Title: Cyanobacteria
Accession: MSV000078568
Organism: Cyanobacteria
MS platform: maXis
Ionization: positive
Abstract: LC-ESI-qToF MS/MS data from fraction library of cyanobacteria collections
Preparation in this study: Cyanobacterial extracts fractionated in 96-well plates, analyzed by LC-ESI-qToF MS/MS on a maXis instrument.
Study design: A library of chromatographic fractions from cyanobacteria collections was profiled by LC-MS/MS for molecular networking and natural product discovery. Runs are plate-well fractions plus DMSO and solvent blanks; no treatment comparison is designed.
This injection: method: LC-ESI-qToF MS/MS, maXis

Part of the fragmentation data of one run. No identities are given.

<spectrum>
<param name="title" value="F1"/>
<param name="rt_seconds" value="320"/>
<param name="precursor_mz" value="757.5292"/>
<moz>226.9498 243.1155 291.2246 338.2602 339.2663 380.1460 408.3157 441.1541 551.3091 587.0570 679.1779 697.3918 753.5395 754.0038</moz>
<relInt>83 100 93 86 88 84 78 79 93 86 78 81 91 84</relInt>
</spectrum>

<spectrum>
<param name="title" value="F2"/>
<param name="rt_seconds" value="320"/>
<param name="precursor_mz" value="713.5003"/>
<moz>57.9391 155.0937 199.0946 255.0243 288.9167 301.2075 371.1523 431.1721 548.2716 553.7039 607.1674 687.9128 709.4910 711.4023</moz>
<relInt>64 69 100 53 57 53 55 58 65 54 58 53 87 65</relInt>
</spectrum>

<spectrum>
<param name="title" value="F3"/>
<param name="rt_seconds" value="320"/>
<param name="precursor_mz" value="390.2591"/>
<moz>133.0846 149.0246 218.1024 232.1300 277.1800 306.8943 321.1213 322.7101 323.1856 332.1544 355.3760 373.7137 387.2195 387.7212</moz>
<relInt>60 100 50 54 51 50 57 57 49 50 53 59 74 58</relInt>
</spectrum>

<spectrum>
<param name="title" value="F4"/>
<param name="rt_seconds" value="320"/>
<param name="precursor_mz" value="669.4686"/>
<moz>135.0800 147.9952 338.2750 352.0676 352.2506 357.1464 534.2401 539.2299 552.2286 582.2443 583.2545 652.7792 665.7514 666.3710</moz>
<relInt>34 30 33 30 35 44 34 92 41 100 37 31 35 37</relInt>
</spectrum>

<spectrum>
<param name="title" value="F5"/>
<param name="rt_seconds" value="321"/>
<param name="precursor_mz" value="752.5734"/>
<moz>194.9289 233.1939 277.2165 339.2639 368.2254 371.1613 375.1884 568.2764 580.3266 647.7759 668.8870 714.9844 735.4744 748.4462</moz>
<relInt>34 100 33 36 35 58 44 35 39 41 35 34 69 34</relInt>
</spectrum>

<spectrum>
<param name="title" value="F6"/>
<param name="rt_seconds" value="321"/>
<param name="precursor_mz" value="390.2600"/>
<moz>155.0690 177.1060 255.2277 257.1163 271.1244 283.1184 289.9289 339.0403 349.1800 349.2395 379.1960 386.9423 387.2220 387.7175</moz>
<relInt>63 55 62 56 62 48 55 56 54 54 52 48 68 100</relInt>
</spectrum>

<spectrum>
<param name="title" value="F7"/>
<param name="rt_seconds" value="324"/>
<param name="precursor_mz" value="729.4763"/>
<moz>185.1315 186.9391 365.2760 371.1512 387.2204 410.3207 438.1585 490.1528 549.2461 675.4030 685.3869 685.5509 688.1950 729.4800</moz>
<relInt>61 65 70 97 61 74 61 73 70 61 100 61 65 91</relInt>
</spectrum>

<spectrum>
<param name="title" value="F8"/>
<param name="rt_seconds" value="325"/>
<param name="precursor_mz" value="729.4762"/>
<moz>173.0252 269.2046 277.0870 318.1438 347.2308 361.2105 382.1235 403.1854 431.2468 434.1110 567.2603 650.1385 685.3808 686.3926</moz>
<relInt>59 68 61 65 72 59 62 76 61 63 62 61 100 86</relInt>
</spectrum>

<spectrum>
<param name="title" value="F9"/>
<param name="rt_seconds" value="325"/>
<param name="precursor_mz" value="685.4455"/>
<moz>137.1019 278.2247 292.1220 326.1618 370.9110 378.1546 447.3701 520.7495 540.2317 598.2523 614.2045 618.1907 641.3589 654.1479</moz>
<relInt>71 82 85 71 66 66 78 77 68 77 77 68 100 66</relInt>
</spectrum>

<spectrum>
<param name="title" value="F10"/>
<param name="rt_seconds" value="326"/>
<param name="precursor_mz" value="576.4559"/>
<moz>133.0847 147.0837 177.1109 215.0869 233.1917 234.1953 243.1188 277.2163 331.1748 447.2619 469.2409 559.3834 560.3880 561.3938</moz>
<relInt>13 32 14 15 65 16 18 36 15 15 15 100 87 14</relInt>
</spectrum>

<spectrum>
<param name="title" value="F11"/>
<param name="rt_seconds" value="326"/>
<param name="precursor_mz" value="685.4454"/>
<moz>261.0978 303.1091 338.1581 371.1604 386.1796 422.8172 450.3168 609.4744 631.8662 641.3588 642.3539 653.2524 666.0650 683.2358</moz>
<relInt>40 46 40 91 44 42 40 40 42 100 63 43 42 43</relInt>
</spectrum>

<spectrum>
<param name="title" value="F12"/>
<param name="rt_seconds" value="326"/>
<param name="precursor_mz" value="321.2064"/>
<moz>103.0241 130.1353 147.0793 183.0768 189.0645 233.0713 242.2863 277.1603 279.1382 284.8119 287.7511 290.2001 305.1158 305.3730</moz>
<relInt>68 71 59 57 77 100 68 60 72 72 61 69 63 59</relInt>
</spectrum>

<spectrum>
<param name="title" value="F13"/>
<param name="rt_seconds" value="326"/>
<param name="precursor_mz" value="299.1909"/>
<moz>148.0534 152.0582 183.1388 187.0289 189.0399 195.9833 207.0497 232.9312 235.0741 259.0934 274.1341 275.2587 277.1537 297.1688</moz>
<relInt>62 59 60 59 93 60 53 57 59 58 63 58 69 100</relInt>
</spectrum>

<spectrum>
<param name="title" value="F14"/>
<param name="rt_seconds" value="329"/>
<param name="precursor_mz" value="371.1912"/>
<moz>107.9677 116.0662 119.0891 139.0260 287.7845 316.0316 327.1923 329.1907 346.2132 347.2100 350.1472 369.1904 369.2301 369.3578</moz>
<relInt>36 42 49 42 39 36 87 71 64 53 43 52 38 100</relInt>
</spectrum>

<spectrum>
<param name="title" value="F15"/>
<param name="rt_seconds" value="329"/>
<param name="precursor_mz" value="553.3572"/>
<moz>173.0748 206.9292 299.1669 318.1434 367.2331 404.2004 439.1458 447.2938 448.3170 481.8177 509.2707 509.7999 510.9867 527.4865</moz>
<relInt>44 44 100 46 45 50 46 44 44 46 57 43 44 43</relInt>
</spectrum>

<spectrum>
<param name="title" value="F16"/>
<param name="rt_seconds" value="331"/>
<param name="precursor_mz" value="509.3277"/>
<moz>167.0650 194.0048 225.1286 278.1614 280.3394 285.1879 299.1630 353.1474 373.1521 392.0987 395.2058 402.1708 470.2196 506.2703</moz>
<relInt>64 62 62 70 61 60 62 65 71 64 77 100 65 62</relInt>
</spectrum>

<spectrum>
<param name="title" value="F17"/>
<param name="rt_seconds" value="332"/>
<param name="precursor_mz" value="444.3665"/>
<moz>121.0636 165.0913 177.1140 233.1898 255.1410 271.1507 315.1803 316.1808 383.1535 401.1733 419.1808 427.3030 428.3092 437.1813</moz>
<relInt>14 11 17 19 12 10 100 36 14 10 11 92 28 10</relInt>
</spectrum>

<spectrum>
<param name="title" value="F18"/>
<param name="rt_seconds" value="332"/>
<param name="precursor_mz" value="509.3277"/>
<moz>105.0741 187.0289 191.1469 250.1664 275.1068 277.1583 299.1734 369.1310 371.1630 372.1643 381.2643 384.1722 470.1704 483.2606</moz>
<relInt>88 79 96 98 91 98 86 88 100 88 90 79 79 86</relInt>
</spectrum>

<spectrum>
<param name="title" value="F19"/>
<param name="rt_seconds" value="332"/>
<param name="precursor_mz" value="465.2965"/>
<moz>121.0604 245.1158 255.1467 297.9734 332.9275 365.1426 366.1471 384.1488 401.1659 406.1658 419.1750 437.1870 440.1670 442.1945</moz>
<relInt>28 28 26 24 28 31 35 25 27 29 74 37 38 100</relInt>
</spectrum>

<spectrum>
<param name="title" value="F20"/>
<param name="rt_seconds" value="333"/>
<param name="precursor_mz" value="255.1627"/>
<moz>97.0657 100.9942 124.0363 133.1004 145.0159 152.0631 163.0295 189.0457 194.9122 207.0505 211.1210 233.0672 233.1310 242.1344</moz>
<relInt>20 23 20 19 25 24 22 58 19 61 20 48 100 20</relInt>
</spectrum>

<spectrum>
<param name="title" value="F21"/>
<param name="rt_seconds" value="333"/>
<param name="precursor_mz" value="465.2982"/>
<moz>255.1383 309.1049 365.1496 383.1503 384.1712 401.1653 406.1633 409.7323 419.1732 425.1878 440.1493 442.1938 443.2047 463.2707</moz>
<relInt>92 40 52 82 40 89 53 46 66 47 48 92 100 44</relInt>
</spectrum>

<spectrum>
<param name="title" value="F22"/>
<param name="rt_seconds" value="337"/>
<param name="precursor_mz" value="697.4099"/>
<moz>203.1455 212.0501 215.1327 227.2055 281.0596 357.1412 370.9410 371.1616 372.1656 380.2585 563.1459 569.2492 586.0209 638.7321</moz>
<relInt>7 8 7 6 8 7 6 100 27 7 6 6 7 7</relInt>
</spectrum>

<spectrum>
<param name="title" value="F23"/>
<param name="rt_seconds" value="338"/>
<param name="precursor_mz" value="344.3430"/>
<moz>106.0821 123.1205 132.0833 174.0186 188.0780 191.0230 267.1190 271.0490 283.2618 284.2664 289.1433 327.1887 328.1916 342.6663</moz>
<relInt>19 22 27 23 24 29 19 20 100 22 24 18 23 19</relInt>
</spectrum>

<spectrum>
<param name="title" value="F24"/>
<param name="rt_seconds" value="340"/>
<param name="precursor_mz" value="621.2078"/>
<moz>103.0544 125.0645 149.0224 177.0557 193.0468 199.0960 200.8096 219.0615 277.2211 490.3554 513.7888 563.1791 577.1343 585.2361</moz>
<relInt>26 26 100 27 63 29 26 28 27 26 26 26 26 30</relInt>
</spectrum>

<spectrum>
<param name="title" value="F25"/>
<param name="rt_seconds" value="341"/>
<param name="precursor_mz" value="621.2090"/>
<moz>50.9379 149.0227 150.0260 193.0476 209.1106 263.1854 273.1925 364.1359 388.1410 405.1574 503.2394 527.6285 577.1372 618.7496</moz>
<relInt>22 92 22 100 23 28 27 23 24 24 24 22 33 24</relInt>
</spectrum>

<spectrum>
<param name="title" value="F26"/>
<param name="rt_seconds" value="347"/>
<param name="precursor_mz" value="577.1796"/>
<moz>137.0923 149.0228 193.0476 287.1433 343.0822 385.0958 386.0918 413.1909 430.3785 464.2127 473.4156 553.2723 559.3875 571.8132</moz>
<relInt>22 100 86 22 24 83 27 22 21 20 23 21 41 20</relInt>
</spectrum>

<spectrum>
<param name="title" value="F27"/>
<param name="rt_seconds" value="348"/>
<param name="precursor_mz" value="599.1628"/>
<moz>149.0267 162.0314 194.0572 220.0666 229.1500 286.2336 385.0809 447.2493 478.7603 577.1321 578.1349 578.7737 579.1324 597.3516</moz>
<relInt>43 45 51 43 44 38 42 43 42 100 56 40 42 61</relInt>
</spectrum>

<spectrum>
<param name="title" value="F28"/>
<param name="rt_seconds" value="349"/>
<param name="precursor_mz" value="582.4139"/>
<moz>149.0233 171.0622 221.0685 272.1604 279.1111 300.1168 311.1628 327.1394 386.6875 515.3131 554.2137 571.2300 579.1374 580.1947</moz>
<relInt>71 60 52 51 53 65 59 57 60 100 51 66 92 77</relInt>
</spectrum>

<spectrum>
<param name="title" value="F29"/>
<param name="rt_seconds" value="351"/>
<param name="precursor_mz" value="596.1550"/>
<moz>149.0227 193.0476 264.1804 273.0410 289.0721 308.0436 382.0530 385.0945 577.1329 578.1354 579.1398 592.3895 593.3574 594.3628</moz>
<relInt>23 10 3 3 3 4 3 3 100 31 9 3 4 9</relInt>
</spectrum>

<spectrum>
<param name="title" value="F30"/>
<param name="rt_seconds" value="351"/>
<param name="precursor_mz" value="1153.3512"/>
<moz>149.0288 226.9505 375.1110 520.5944 577.1324 578.1373 579.1378 580.1517 595.1434 596.1406 599.1149 600.1197 610.7220 620.7950</moz>
<relInt>4 4 3 4 100 16 5 6 6 4 11 4 4 4</relInt>
</spectrum>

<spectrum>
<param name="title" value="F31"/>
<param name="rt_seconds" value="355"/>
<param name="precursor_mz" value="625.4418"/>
<moz>165.1261 208.0585 216.9283 264.1383 307.2610 371.1729 521.2075 526.2850 547.2466 579.9043 600.1755 617.1216 622.4086 623.7932</moz>
<relInt>74 76 66 66 65 100 68 82 71 71 93 74 78 90</relInt>
</spectrum>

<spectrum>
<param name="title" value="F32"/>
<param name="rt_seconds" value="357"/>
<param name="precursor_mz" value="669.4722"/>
<moz>227.0269 251.1525 290.1387 358.2435 371.1550 418.8773 462.0888 472.1913 508.2508 584.2586 585.2354 586.2756 606.1522 616.3654</moz>
<relInt>40 42 49 40 100 42 41 40 39 46 40 44 40 48</relInt>
</spectrum>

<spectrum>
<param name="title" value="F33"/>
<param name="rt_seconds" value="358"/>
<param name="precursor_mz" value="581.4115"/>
<moz>125.0977 253.1082 263.1269 273.1230 287.1534 308.2758 379.2264 490.4559 544.2433 544.3753 561.3898 569.5807 578.1371 579.3542</moz>
<relInt>77 74 78 82 72 68 93 71 68 71 74 72 78 100</relInt>
</spectrum>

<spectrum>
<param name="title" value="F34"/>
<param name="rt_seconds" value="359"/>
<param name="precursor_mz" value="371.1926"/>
<moz>185.0309 199.0086 201.8793 228.0247 239.0349 266.2119 295.0329 299.0764 310.1267 317.0544 327.1917 328.8438 335.0617 369.3578</moz>
<relInt>53 50 53 57 52 56 57 58 55 55 74 100 84 76</relInt>
</spectrum>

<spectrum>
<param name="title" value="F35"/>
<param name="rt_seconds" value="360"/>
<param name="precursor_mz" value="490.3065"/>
<moz>140.9564 243.1201 365.1466 383.1554 384.1570 401.1666 401.2249 402.1736 406.1675 419.1747 420.1826 424.1769 437.1852 442.1958</moz>
<relInt>24 23 53 100 50 81 21 29 26 68 29 26 53 21</relInt>
</spectrum>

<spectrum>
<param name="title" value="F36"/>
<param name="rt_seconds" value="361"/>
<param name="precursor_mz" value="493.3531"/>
<moz>127.0390 155.0669 171.0655 239.2347 313.2740 331.2828 332.2840 345.3004 381.1865 401.1647 403.1759 448.7121 490.2676 491.2705</moz>
<relInt>16 24 18 24 100 32 20 17 39 35 37 20 61 48</relInt>
</spectrum>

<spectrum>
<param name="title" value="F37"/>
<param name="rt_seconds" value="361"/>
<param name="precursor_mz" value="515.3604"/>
<moz>108.0439 121.0709 224.1379 224.9997 335.1885 403.2426 404.2274 408.7006 433.1440 455.2481 477.2290 495.2128 512.3156 513.3964</moz>
<relInt>34 76 39 39 35 100 42 45 34 36 48 36 34 44</relInt>
</spectrum>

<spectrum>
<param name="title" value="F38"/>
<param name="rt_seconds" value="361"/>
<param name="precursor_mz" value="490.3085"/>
<moz>239.2346 243.1221 313.2759 331.2831 332.2913 365.1418 366.1468 383.1548 401.1663 406.1661 419.1768 424.1836 442.1965 488.3451</moz>
<relInt>42 26 100 36 31 79 52 81 62 29 33 37 27 26</relInt>
</spectrum>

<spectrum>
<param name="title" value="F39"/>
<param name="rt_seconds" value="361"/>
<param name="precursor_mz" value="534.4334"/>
<moz>126.0897 166.1240 194.1167 195.1200 225.1581 250.2152 310.2350 465.2329 479.0295 502.3633 515.3585 516.3658 531.3493 532.2719</moz>
<relInt>31 35 100 32 77 14 15 14 13 13 14 16 13 22</relInt>
</spectrum>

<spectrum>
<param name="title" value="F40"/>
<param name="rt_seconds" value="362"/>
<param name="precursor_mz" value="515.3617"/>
<moz>159.1136 177.1319 224.0484 233.1824 255.9680 300.3161 313.2708 385.1777 436.7959 448.2211 454.9762 474.2246 512.8149 513.3003</moz>
<relInt>54 58 51 54 51 52 53 70 57 100 57 55 56 75</relInt>
</spectrum>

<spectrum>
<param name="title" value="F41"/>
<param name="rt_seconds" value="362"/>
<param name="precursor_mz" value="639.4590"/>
<moz>272.1532 278.2070 330.1653 339.1601 371.1625 423.1715 463.7789 476.2157 507.1287 522.2333 531.2791 556.2286 577.2942 637.3814</moz>
<relInt>60 57 59 69 76 62 59 64 59 84 60 71 100 78</relInt>
</spectrum>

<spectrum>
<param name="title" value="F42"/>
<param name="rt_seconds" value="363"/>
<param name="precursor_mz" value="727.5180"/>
<moz>241.1249 266.9327 297.0765 358.9926 386.2954 441.2822 441.8425 465.2241 486.2160 531.2712 533.2847 553.2615 692.3171 718.4766</moz>
<relInt>68 73 93 87 75 78 75 97 72 85 100 72 92 83</relInt>
</spectrum>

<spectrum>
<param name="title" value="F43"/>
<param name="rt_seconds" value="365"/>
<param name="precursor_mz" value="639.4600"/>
<moz>129.0766 192.9880 229.0739 297.0932 415.1332 509.5371 521.2235 539.2717 552.2037 565.2370 596.1726 623.2440 635.8907 637.3850</moz>
<relInt>59 65 56 60 56 55 55 70 57 59 59 100 65 92</relInt>
</spectrum>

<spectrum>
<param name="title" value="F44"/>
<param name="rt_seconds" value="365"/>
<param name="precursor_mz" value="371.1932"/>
<moz>133.0862 167.9914 175.0877 190.0168 193.9180 200.8452 206.0277 242.0958 301.1576 302.0976 304.0410 308.0443 310.3040 368.3037</moz>
<relInt>68 75 79 100 68 83 71 67 68 86 97 68 67 70</relInt>
</spectrum>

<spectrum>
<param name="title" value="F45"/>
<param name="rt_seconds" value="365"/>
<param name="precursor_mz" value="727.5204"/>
<moz>120.0852 133.0036 157.0893 174.1017 180.1019 211.1373 282.9027 342.2301 347.1658 377.1394 608.3068 653.9357 683.1371 723.4659</moz>
<relInt>72 75 95 79 89 72 72 100 84 72 74 77 87 79</relInt>
</spectrum>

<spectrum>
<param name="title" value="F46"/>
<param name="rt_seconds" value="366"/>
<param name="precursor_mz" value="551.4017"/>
<moz>141.0576 209.1009 215.1229 223.0960 331.1707 353.1719 406.1733 420.2369 435.2039 452.2631 480.4887 521.2416 523.2471 549.3396</moz>
<relInt>41 41 100 49 43 42 40 38 40 44 43 54 56 77</relInt>
</spectrum>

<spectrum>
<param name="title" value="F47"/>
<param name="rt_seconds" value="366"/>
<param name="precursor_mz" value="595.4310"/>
<moz>162.0941 199.0926 227.1204 237.0325 257.1406 271.1460 276.9468 350.2015 350.8908 486.2025 510.3100 575.4064 577.1348 593.3635</moz>
<relInt>66 59 61 62 64 62 70 63 63 71 62 71 100 91</relInt>
</spectrum>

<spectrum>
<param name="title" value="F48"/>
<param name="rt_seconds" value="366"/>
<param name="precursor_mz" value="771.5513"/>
<moz>156.1082 210.1265 282.1401 348.0377 367.1133 371.1619 451.2903 507.2738 558.3040 630.2831 631.2776 649.2068 712.2009 712.6257</moz>
<relInt>100 68 70 82 67 72 72 67 70 82 73 68 73 92</relInt>
</spectrum>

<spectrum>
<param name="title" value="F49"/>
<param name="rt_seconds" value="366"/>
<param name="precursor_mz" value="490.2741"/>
<moz>239.2371 288.9162 313.2719 365.1430 383.1582 401.1663 402.1699 419.1745 424.1898 437.1905 442.1920 443.2026 487.3262 488.3242</moz>
<relInt>49 42 43 42 84 95 61 100 52 37 34 50 53 53</relInt>
</spectrum>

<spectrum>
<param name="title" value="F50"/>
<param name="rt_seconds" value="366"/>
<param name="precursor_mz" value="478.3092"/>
<moz>143.0308 205.0748 234.0945 237.1030 275.2110 325.2479 344.2172 367.1248 386.3066 405.1554 441.2565 443.2945 452.7839 475.3534</moz>
<relInt>45 48 61 47 46 46 47 55 61 45 45 100 49 83</relInt>
</spectrum>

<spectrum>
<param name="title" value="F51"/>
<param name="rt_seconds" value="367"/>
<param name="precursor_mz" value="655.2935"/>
<moz>481.8157 508.1547 509.2203 519.2007 520.2046 521.1600 524.2451 553.2189 568.2297 569.2327 570.2439 581.1988 584.4825 651.5108</moz>
<relInt>10 11 31 19 18 11 20 16 100 73 16 15 10 13</relInt>
</spectrum>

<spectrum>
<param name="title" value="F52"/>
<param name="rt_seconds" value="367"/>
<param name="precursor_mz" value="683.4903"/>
<moz>214.1230 565.2149 566.2067 568.2357 572.9985 578.2118 578.9249 583.7082 598.2444 599.2365 601.1241 633.6649 641.0646 681.1883</moz>
<relInt>29 34 32 24 24 25 25 28 100 53 24 28 29 26</relInt>
</spectrum>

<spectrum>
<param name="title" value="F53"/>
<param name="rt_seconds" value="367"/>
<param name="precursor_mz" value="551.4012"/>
<moz>156.0311 186.0848 187.0851 199.0905 235.7995 338.2112 371.1633 505.3461 509.4833 517.7087 524.2080 524.2627 527.9734 549.3444</moz>
<relInt>40 41 37 42 38 37 58 44 43 45 39 44 39 100</relInt>
</spectrum>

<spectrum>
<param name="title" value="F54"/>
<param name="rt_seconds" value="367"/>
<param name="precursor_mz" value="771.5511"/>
<moz>226.9676 239.1296 244.1249 348.0637 423.1382 433.0439 510.1393 529.7306 593.7653 606.5027 627.1848 638.7794 704.0201 765.0284</moz>
<relInt>84 77 81 79 79 84 88 77 100 88 98 91 86 86</relInt>
</spectrum>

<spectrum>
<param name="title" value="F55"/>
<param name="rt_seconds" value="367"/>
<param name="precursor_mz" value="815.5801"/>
<moz>170.0948 184.0705 334.1868 446.2488 465.2750 482.1040 539.3319 636.4429 642.3500 694.7058 749.5156 794.3422 812.4788 813.4770</moz>
<relInt>30 100 34 36 30 30 37 33 38 33 32 41 38 58</relInt>
</spectrum>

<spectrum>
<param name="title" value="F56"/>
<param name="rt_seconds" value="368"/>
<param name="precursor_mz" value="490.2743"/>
<moz>177.1103 283.1305 331.3044 365.1426 367.1472 383.1575 401.1701 402.1631 406.1684 424.1837 442.1904 460.2065 487.3269 488.3775</moz>
<relInt>44 50 41 94 60 50 45 54 42 86 67 59 100 48</relInt>
</spectrum>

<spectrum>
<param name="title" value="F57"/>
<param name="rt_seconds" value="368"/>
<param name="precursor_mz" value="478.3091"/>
<moz>186.9325 221.1237 229.9207 235.2221 284.1194 301.1436 302.9280 325.8723 390.1761 437.6769 441.7703 462.1850 475.2970 476.3665</moz>
<relInt>31 33 30 42 31 31 31 40 33 31 100 31 31 32</relInt>
</spectrum>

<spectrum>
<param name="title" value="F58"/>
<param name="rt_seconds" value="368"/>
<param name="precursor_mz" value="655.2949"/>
<moz>197.1343 509.2184 510.2188 517.2058 519.2076 524.2578 553.2002 566.2162 568.2299 569.2332 570.2449 571.1856 581.1997 652.3762</moz>
<relInt>12 42 16 13 17 14 15 15 100 47 21 13 28 17</relInt>
</spectrum>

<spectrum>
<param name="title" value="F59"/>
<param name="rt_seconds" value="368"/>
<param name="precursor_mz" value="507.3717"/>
<moz>135.0052 142.0589 155.0656 243.1197 251.2364 331.2903 385.0987 421.2203 439.0602 472.2539 475.1990 477.5399 504.3352 505.3134</moz>
<relInt>37 41 60 49 35 61 36 36 41 38 35 35 39 100</relInt>
</spectrum>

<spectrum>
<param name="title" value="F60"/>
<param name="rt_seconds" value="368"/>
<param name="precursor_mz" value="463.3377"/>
<moz>142.0613 156.0727 183.1026 199.0957 218.0818 259.2635 277.1950 287.1690 325.9621 332.2432 366.1566 419.1774 421.7105 422.1805</moz>
<relInt>51 61 64 75 64 52 52 61 56 62 57 100 76 57</relInt>
</spectrum>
